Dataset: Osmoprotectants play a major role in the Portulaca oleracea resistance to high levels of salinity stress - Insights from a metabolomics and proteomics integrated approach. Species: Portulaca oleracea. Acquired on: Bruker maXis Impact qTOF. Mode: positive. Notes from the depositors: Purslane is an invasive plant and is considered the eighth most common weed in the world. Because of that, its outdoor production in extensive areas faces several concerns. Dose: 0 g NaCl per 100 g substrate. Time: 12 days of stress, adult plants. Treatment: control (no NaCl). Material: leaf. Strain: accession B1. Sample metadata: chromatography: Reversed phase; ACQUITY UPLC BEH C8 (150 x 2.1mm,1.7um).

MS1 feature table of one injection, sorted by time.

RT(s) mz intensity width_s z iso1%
447 367.112 9.8e2 10 - -
447 971.706 8.8e2 4 - -
447 751.534 8.4e2 3 - -
447 894.315 8.3e2 14 - -
447 933.008 8.3e2 3 - -
448 449.353 9.1e2 6 - -
448 306.894 9.0e2 10 - -
448 304.896 1.3e3 12 - -
449 300.895 1.3e3 34 - -
449 428.425 1.1e3 9 - -
449 820.599 9.6e2 6 - -
449 471.795 9.2e2 10 - -
449 720.525 7.8e2 7 - -
450 869.681 1.3e3 15 - -
450 325.201 9.7e2 33 - -
450 855.620 1.3e3 36 - -
450 684.202 7.9e2 4 - -
451 306.892 1.0e3 3 - -
451 778.565 7.8e2 3 - -
452 388.254 1.0e3 32 - -
452 436.277 1.0e3 32 - -
452 360.322 9.6e2 6 - -
452 299.257 8.0e2 14 - -
452 435.359 7.9e2 9 - -
452 878.517 1.2e3 10 - -
452 681.160 9.0e2 13 - -
453 777.897 9.1e2 8 - -
453 623.031 8.6e2 11 - -
453 797.913 7.8e2 10 - -
453 461.362 1.1e3 33 - -
454 926.164 9.0e2 7 - -
454 780.554 8.4e2 5 - -
454 681.493 1.0e3 19 - -
454 431.239 9.8e2 7 - -
454 839.100 8.1e2 5 - -
455 495.832 9.0e2 14 - -
455 299.257 8.0e2 14 - -
455 879.018 1.7e3 9 2 85
455 700.842 1.1e3 63 - -
456 809.576 7.9e2 8 2 102
456 878.705 1.2e3 10 - -
456 797.580 9.7e2 6 - -
457 856.680 7.9e2 14 - -
457 719.855 1.2e3 21 - -
457 481.476 9.6e2 6 - -
457 415.434 9.3e2 8 - -
457 751.535 8.1e2 8 - -
458 896.640 1.0e3 17 - -
458 505.854 9.6e2 7 - -
458 299.161 8.6e2 7 - -
458 1042.245 8.1e2 3 2 92
458 549.406 8.1e2 23 - -
459 739.200 8.9e2 13 - -
460 397.404 1.8e3 9 - -
460 758.552 1.0e3 17 - -
460 954.683 8.6e2 21 - -
460 739.874 8.6e2 3 - -
461 1013.223 7.9e2 7 - -
461 932.676 7.7e2 6 - -
462 781.057 9.8e2 15 - -
462 925.661 8.0e2 7 2 103
462 453.782 9.3e2 4 - -
462 362.868 8.2e2 5 - -
463 523.863 1.6e3 67 - -
463 983.702 8.6e2 5 - -
463 495.831 1.2e3 21 - -
463 297.878 9.3e2 11 - -
464 378.900 1.0e3 26 - -
464 360.321 8.6e2 4 - -
464 662.520 1.5e3 11 - -
464 315.156 1.3e3 42 - -
464 308.194 9.7e2 22 - -
465 640.586 1.6e3 6 1 47
465 838.597 1.0e3 27 - -
465 820.601 8.1e2 2 - -
465 645.543 1.7e3 12 1 66
465 810.079 8.1e2 15 - -
465 664.466 7.8e2 4 - -
465 642.800 7.8e2 7 - -
466 341.305 1.1e3 13 - -
466 424.896 1.1e3 63 - -
466 925.663 8.2e2 5 - -
467 324.152 1.3e3 48 - -
467 778.231 1.2e3 30 - -
468 322.913 8.4e2 4 - -
468 739.537 8.9e2 7 - -
468 294.878 8.4e2 3 - -
469 720.189 9.6e2 53 - -
469 505.853 1.0e3 28 - -
469 809.577 9.5e2 6 - -
470 531.851 1.5e3 16 - -
470 662.147 1.0e3 13 - -
470 758.553 1.0e3 4 - -
470 855.956 7.9e2 4 - -
471 839.100 1.2e3 18 - -
471 897.141 9.1e2 31 - -
471 453.784 8.8e2 5 - -
471 359.313 8.4e2 6 - -
471 558.249 7.9e2 26 - -
471 360.323 7.8e2 4 - -
